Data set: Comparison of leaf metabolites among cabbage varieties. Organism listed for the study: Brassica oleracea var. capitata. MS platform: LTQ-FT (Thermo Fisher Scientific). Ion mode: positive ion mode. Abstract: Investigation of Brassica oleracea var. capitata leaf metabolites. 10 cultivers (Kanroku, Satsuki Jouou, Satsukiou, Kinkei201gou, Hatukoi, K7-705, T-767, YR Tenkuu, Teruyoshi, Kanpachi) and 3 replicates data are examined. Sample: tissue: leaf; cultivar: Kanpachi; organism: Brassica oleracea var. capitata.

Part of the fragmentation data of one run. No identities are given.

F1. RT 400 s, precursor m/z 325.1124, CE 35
Minor, 0-10%:
145.1697, 163.0488, 212.2589, 270.9910, 282.1732, 307.0074
Intermediate, 10-50%:
269.1997, 288.7961
Dominant, 50-100%:
268.1776

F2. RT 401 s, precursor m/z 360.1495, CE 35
Minor, 0-10%:
127.0570, 144.9598, 162.8792, 198.0565, 276.7885, 306.3383, 306.9659, 341.7840
Intermediate, 10-50%:
180.0626, 288.7536, 324.1654
Dominant, 50-100%:
324.9644, 342.7222

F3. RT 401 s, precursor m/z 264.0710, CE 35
Minor, 0-10%:
200.1792, 227.1600, 244.9989
Intermediate, 10-50%:
228.1277
Dominant, 50-100%:
246.0491

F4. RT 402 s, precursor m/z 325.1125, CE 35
Minor, 0-10%:
147.1317, 212.0977, 271.0565, 307.0050
Intermediate, 10-50%:
269.1575, 288.7982
Dominant, 50-100%:
268.1732

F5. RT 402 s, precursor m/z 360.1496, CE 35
Minor, 0-10%:
127.1015, 145.0347, 162.9893, 198.1329, 258.8239, 276.2274, 276.9936, 289.1162, 306.2577, 306.9875, 341.2316, 342.0053
Intermediate, 10-50%:
180.0315, 324.2238
Dominant, 50-100%:
324.9039, 342.7911

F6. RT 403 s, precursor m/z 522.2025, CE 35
Minor, 0-10%:
324.1979, 504.9642
Intermediate, 10-50%:
271.2524, 288.9000, 342.3944, 477.2889
Dominant, 50-100%:
325.0312, 343.0780, 486.9997

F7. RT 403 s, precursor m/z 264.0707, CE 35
Minor, 0-10%:
174.1152, 183.0731, 198.1819, 209.9969, 215.9774, 218.1024, 254.9838
Intermediate, 10-50%:
200.1557, 228.0201
Dominant, 50-100%:
246.0634

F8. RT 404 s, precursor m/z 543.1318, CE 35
Dominant, 50-100%:
363.0993, 381.0993

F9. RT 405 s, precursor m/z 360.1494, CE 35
Minor, 0-10%:
127.0729, 145.0107, 162.9798, 189.0892, 198.1288, 246.8730, 258.8962, 276.2002, 276.9909, 306.2443, 307.0715, 341.7094
Intermediate, 10-50%:
180.1237, 288.8753, 324.1958
Dominant, 50-100%:
324.8687, 342.8117

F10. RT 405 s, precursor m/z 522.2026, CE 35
Intermediate, 10-50%:
289.2232, 307.3436, 342.4173, 393.4180, 407.2817, 486.3661, 486.9969, 503.8218
Dominant, 50-100%:
324.9475, 343.1364

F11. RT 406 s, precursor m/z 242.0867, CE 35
Minor, 0-10%:
110.0651, 207.0588
Intermediate, 10-50%:
180.1277, 189.0445, 224.9130
Dominant, 50-100%:
198.0545, 224.0235

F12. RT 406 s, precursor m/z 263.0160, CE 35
Minor, 0-10%:
129.1089, 148.1301, 153.8321, 200.2464, 202.9955, 208.9832, 246.1263
Intermediate, 10-50%:
134.0424, 217.1361, 227.2009, 228.1444
Dominant, 50-100%:
245.1177

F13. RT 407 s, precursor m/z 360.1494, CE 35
Minor, 0-10%:
127.1395, 145.0332, 163.1361, 180.0787, 198.1461, 258.8220, 276.6990, 306.8011
Intermediate, 10-50%:
288.7726, 324.0596, 342.2079, 342.8215
Dominant, 50-100%:
324.8315

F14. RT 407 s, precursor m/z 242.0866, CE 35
Minor, 0-10%:
156.1414, 206.2101
Intermediate, 10-50%:
152.1745, 180.2337, 188.9748, 206.9898, 224.9535
Dominant, 50-100%:
198.0837, 224.0759

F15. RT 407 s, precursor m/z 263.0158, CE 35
Minor, 0-10%:
161.0575, 185.2196, 199.2393, 246.1627
Intermediate, 10-50%:
129.1313, 130.1701, 147.1420, 217.0703, 227.0904, 228.0786
Dominant, 50-100%:
245.1812

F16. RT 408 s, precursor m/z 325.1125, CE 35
Minor, 0-10%:
163.0394, 212.1118, 271.0475, 288.2246, 307.0562
Intermediate, 10-50%:
269.1812, 288.9543
Dominant, 50-100%:
268.1927

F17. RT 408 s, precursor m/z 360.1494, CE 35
Minor, 0-10%:
119.0443, 127.1125, 136.1283, 145.0683, 162.9852, 180.0727, 258.7757, 276.2975, 305.9323, 306.8965
Intermediate, 10-50%:
198.0246, 289.0655, 324.0789, 342.0956, 342.8744
Dominant, 50-100%:
324.9181

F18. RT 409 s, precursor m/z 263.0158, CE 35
Minor, 0-10%:
84.0751, 134.1455, 148.1559, 185.1229, 199.1356, 203.0697, 208.8270, 210.0887, 246.2979
Intermediate, 10-50%:
130.1237, 147.1585, 217.1306, 227.0302, 228.1267
Dominant, 50-100%:
245.1544

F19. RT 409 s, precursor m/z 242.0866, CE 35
Minor, 0-10%:
138.0916, 156.0996, 205.7795
Intermediate, 10-50%:
152.0930, 180.1631, 189.0680, 206.7767, 225.0344
Dominant, 50-100%:
198.1072, 224.0674

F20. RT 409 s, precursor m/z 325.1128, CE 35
Minor, 0-10%:
127.1405, 163.1148, 212.0987, 252.9382, 271.1144, 279.0237, 282.1438, 307.0861
Intermediate, 10-50%:
269.2571, 288.8096
Dominant, 50-100%:
268.1684

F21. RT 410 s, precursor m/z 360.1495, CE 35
Minor, 0-10%:
119.1527, 127.1720, 145.0016, 163.0027, 180.0973, 276.8694
Intermediate, 10-50%:
136.0974, 198.0050, 289.0955, 306.7437, 324.2255, 342.1361, 342.9171
Dominant, 50-100%:
325.0051

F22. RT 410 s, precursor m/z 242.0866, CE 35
Minor, 0-10%:
180.1418, 206.1409
Intermediate, 10-50%:
188.9835, 198.1522, 206.8655, 224.9817
Dominant, 50-100%:
224.0232

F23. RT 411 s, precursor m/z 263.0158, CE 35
Minor, 0-10%:
88.0475, 134.0636, 185.1026, 199.0152, 200.1452, 203.1710, 246.2833, 253.9823
Intermediate, 10-50%:
147.1860, 217.1000, 227.1600, 228.1625
Dominant, 50-100%:
245.0515

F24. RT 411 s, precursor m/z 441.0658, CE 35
Minor, 0-10%:
179.1346, 191.1925, 422.7146
Intermediate, 10-50%:
343.8370, 423.6916
Dominant, 50-100%:
312.0876

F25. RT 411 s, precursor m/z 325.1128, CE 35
Minor, 0-10%:
212.1191, 281.9681, 288.8369, 307.0433
Intermediate, 10-50%:
269.2387
Dominant, 50-100%:
268.1608

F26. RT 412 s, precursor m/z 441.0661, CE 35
Minor, 0-10%:
178.8960, 343.2723, 343.9339, 395.1564, 413.3372
Intermediate, 10-50%:
423.2672, 423.9842
Dominant, 50-100%:
312.1102

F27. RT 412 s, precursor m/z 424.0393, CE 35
Minor, 0-10%:
161.1301, 303.3036, 406.2590
Intermediate, 10-50%:
181.8255, 308.3725
Dominant, 50-100%:
343.8974

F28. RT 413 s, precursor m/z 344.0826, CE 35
Minor, 0-10%:
132.1319
Intermediate, 10-50%:
118.1205, 311.1180
Dominant, 50-100%:
181.9855

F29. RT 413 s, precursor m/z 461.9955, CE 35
Minor, 0-10%:
299.8277
Dominant, 50-100%:
382.0714

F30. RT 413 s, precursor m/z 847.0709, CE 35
Intermediate, 10-50%:
423.8805, 716.1048, 794.0357
Dominant, 50-100%:
773.1365, 829.0262

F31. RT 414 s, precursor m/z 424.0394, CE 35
Intermediate, 10-50%:
343.8899
Dominant, 50-100%:
182.2189

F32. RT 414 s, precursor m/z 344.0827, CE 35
Minor, 0-10%:
132.1048, 326.1398
Intermediate, 10-50%:
118.1015, 311.1598
Dominant, 50-100%:
181.9870

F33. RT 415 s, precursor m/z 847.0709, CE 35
Intermediate, 10-50%:
311.0474, 343.9676, 362.0128, 766.7720, 768.2125
Dominant, 50-100%:
449.2680, 695.0373

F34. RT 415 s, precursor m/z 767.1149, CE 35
Intermediate, 10-50%:
396.2061, 676.6876
Dominant, 50-100%:
344.3561, 686.4669, 749.1454

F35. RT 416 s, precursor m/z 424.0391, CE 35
Minor, 0-10%:
377.1230, 394.7997
Intermediate, 10-50%:
132.1698, 310.7370, 406.1049
Dominant, 50-100%:
182.0283, 343.8616

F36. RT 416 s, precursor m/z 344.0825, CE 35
Minor, 0-10%:
132.1406, 326.0729
Intermediate, 10-50%:
118.1121, 311.1099
Dominant, 50-100%:
181.9968

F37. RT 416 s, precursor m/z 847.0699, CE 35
Intermediate, 10-50%:
337.3481, 424.2303, 722.2872, 829.7605
Dominant, 50-100%:
423.4271, 715.7409

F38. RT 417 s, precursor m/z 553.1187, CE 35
Minor, 0-10%:
344.0197, 390.8087
Dominant, 50-100%:
472.6301

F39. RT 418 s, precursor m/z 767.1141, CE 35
Minor, 0-10%:
460.0534, 655.6606, 730.9119
Intermediate, 10-50%:
344.3924, 363.1208, 395.9292, 700.6126, 708.2113
Dominant, 50-100%:
380.0710

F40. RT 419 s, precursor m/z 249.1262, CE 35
Minor, 0-10%:
72.1713
Dominant, 50-100%:
118.1169

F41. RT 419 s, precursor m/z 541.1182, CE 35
Minor, 0-10%:
340.1818, 475.1868
Intermediate, 10-50%:
182.1870, 339.0942, 371.9640, 412.1123, 424.0189, 460.2152, 523.0320, 524.0912
Dominant, 50-100%:
343.9763, 460.9498

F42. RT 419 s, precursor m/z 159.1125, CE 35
Minor, 0-10%:
114.1293, 126.9905
Intermediate, 10-50%:
142.1727
Dominant, 50-100%:
141.0872

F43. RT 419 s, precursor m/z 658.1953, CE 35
Minor, 0-10%:
625.3915
Intermediate, 10-50%:
216.9878, 249.1960, 274.9861, 285.1634, 314.9811, 347.9793, 380.1743, 416.0278, 436.3158, 445.3928, 467.1052, 482.7666, 543.1778, 612.6223, 630.1691
Dominant, 50-100%:
477.7766, 483.3792, 496.1731, 640.1324

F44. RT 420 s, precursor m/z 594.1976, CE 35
Intermediate, 10-50%:
231.1414, 235.1400, 251.0476, 279.8880, 290.2776, 314.9027, 316.1039, 333.9249, 338.8453, 354.0320, 401.4427, 402.0638, 413.2743, 463.0585, 494.7737, 514.1373, 575.6811
Dominant, 50-100%:
352.1655, 381.2173, 382.2568, 413.9904, 418.2354

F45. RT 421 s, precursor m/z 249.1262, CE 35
Minor, 0-10%:
72.2235
Dominant, 50-100%:
118.1019

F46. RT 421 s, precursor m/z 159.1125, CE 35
Minor, 0-10%:
69.0641, 113.1237, 115.0053, 126.9656, 142.1440
Dominant, 50-100%:
141.0595

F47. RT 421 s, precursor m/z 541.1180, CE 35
Minor, 0-10%:
243.2522, 261.9802
Intermediate, 10-50%:
169.9128, 181.7935, 256.1699, 340.1634, 372.0406, 423.6677, 451.0571, 461.2408, 523.3247, 524.0311
Dominant, 50-100%:
339.0202, 343.9656

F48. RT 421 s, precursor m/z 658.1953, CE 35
Minor, 0-10%:
261.8057, 284.0457, 316.2948, 332.8488, 341.1019, 346.9802, 348.1334, 380.0736, 416.0734, 436.8581, 466.1179, 467.1796, 476.8676, 483.1771, 494.8676, 496.1027, 527.1109, 530.1097, 543.0696, 625.2562, 640.1310
Dominant, 50-100%:
477.9384

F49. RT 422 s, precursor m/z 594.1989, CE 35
Minor, 0-10%:
212.8308, 395.4238, 397.4673, 418.0948, 513.8373
Intermediate, 10-50%:
255.2528, 273.1045, 333.1597, 333.8860, 338.2781, 347.0168, 353.1002, 396.3087, 413.6696, 416.0908, 461.9626, 476.7192, 575.3310, 577.6365
Dominant, 50-100%:
352.0067, 381.2805, 382.4031

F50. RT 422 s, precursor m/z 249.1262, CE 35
Minor, 0-10%:
101.0056, 231.9866
Intermediate, 10-50%:
115.0188, 231.2083
Dominant, 50-100%:
173.0236

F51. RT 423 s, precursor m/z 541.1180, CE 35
Minor, 0-10%:
181.9848, 206.1998, 209.9172, 243.1538, 299.1771, 319.1796, 326.9858, 340.1523, 363.2326, 425.3792, 511.9859
Intermediate, 10-50%:
371.9993, 412.2054, 424.0223, 453.9805, 468.1371, 491.5206, 523.5379, 525.8925
Dominant, 50-100%:
338.9982, 343.7616, 460.6613

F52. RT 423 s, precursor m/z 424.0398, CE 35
Minor, 0-10%:
182.0931, 219.0064, 226.9471, 290.2731, 308.1628, 321.2888, 328.2986, 332.0498, 344.0401, 348.2570, 362.6855, 377.9105, 390.9837
Intermediate, 10-50%:
258.9085, 307.0388, 331.1947, 349.0803, 388.1144, 405.9531
Dominant, 50-100%:
277.1459, 293.0475, 295.1144

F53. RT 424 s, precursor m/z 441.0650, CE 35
Minor, 0-10%:
191.1132, 199.1302, 244.1792, 289.1206, 290.0594, 324.1586, 325.1916, 358.9959, 386.9181, 399.8590, 405.0692, 432.1199
Intermediate, 10-50%:
179.1637, 263.0698, 302.1904, 306.9845, 343.7896, 366.0647, 423.1888, 423.8932
Dominant, 50-100%:
312.0969, 377.1846

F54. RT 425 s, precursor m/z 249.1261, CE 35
Intermediate, 10-50%:
173.0362
Dominant, 50-100%:
118.1346

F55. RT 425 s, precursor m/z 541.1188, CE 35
Minor, 0-10%:
243.1005, 286.9307, 296.2228, 321.8367, 344.4267, 347.1198, 423.7809, 435.1467, 482.2422, 491.6979, 524.2413
Intermediate, 10-50%:
182.1106, 210.9699, 245.0626, 338.9298, 361.0414, 406.9628, 472.7711, 523.1470
Dominant, 50-100%:
343.7932, 460.7878

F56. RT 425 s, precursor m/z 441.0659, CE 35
Minor, 0-10%:
179.1584, 190.9926, 223.1645, 235.2239, 263.1629, 276.9816, 298.0895, 302.2454, 305.8198, 309.1639, 347.9834, 359.2727, 375.1270
Intermediate, 10-50%:
307.0067, 343.9048, 366.1302, 422.9100
Dominant, 50-100%:
312.1317, 377.1794, 423.6704

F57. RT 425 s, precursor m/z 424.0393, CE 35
Minor, 0-10%:
213.1962, 261.3069, 278.1271, 286.3198, 290.2397, 307.0462, 308.3088, 333.6854, 365.1417, 392.1384, 397.1164, 400.9897
Intermediate, 10-50%:
259.0496, 343.7672, 349.0122, 355.9521, 370.4032, 406.0852, 414.9405
Dominant, 50-100%:
277.0964, 292.9422, 295.1003

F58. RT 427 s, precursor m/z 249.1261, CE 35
Minor, 0-10%:
115.0257, 117.0363
Intermediate, 10-50%:
173.0404
Dominant, 50-100%:
118.1448

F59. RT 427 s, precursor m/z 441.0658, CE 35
Minor, 0-10%:
181.1146, 191.1154, 198.9010, 244.8716, 262.9909, 280.1804, 284.3280, 290.9076, 333.0485, 351.1006, 359.0651, 360.1707, 366.0918, 404.7942, 424.0314
Intermediate, 10-50%:
179.2072, 302.0300, 343.9725
Dominant, 50-100%:
307.0198, 312.2046, 377.1166, 423.1864

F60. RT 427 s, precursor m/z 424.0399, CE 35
Minor, 0-10%:
139.1176, 238.1877, 272.1144, 305.6797, 306.8034, 314.0599, 315.8516, 326.7480, 330.1690, 331.0176, 336.9367, 355.8943, 382.8030, 392.2224
Intermediate, 10-50%:
259.0173, 276.9873, 290.0822, 295.0315, 349.1302, 405.9961, 407.4094
Dominant, 50-100%:
293.0435

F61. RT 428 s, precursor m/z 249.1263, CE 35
Minor, 0-10%:
115.0889, 117.1126, 231.1352
Intermediate, 10-50%:
173.0098
Dominant, 50-100%:
118.1220

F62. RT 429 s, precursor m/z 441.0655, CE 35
Minor, 0-10%:
205.0905, 245.0319, 261.2310, 263.1389, 290.2174, 302.2867, 329.2819, 343.2580, 366.0272, 381.0778, 381.9214, 395.0906, 397.0636, 425.3349
Intermediate, 10-50%:
178.9847, 344.0051, 358.9477, 377.0450, 423.1352, 423.9893
Dominant, 50-100%:
307.0771, 312.0837

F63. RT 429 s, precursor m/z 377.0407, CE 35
Intermediate, 10-50%:
308.0127
Dominant, 50-100%:
309.0225
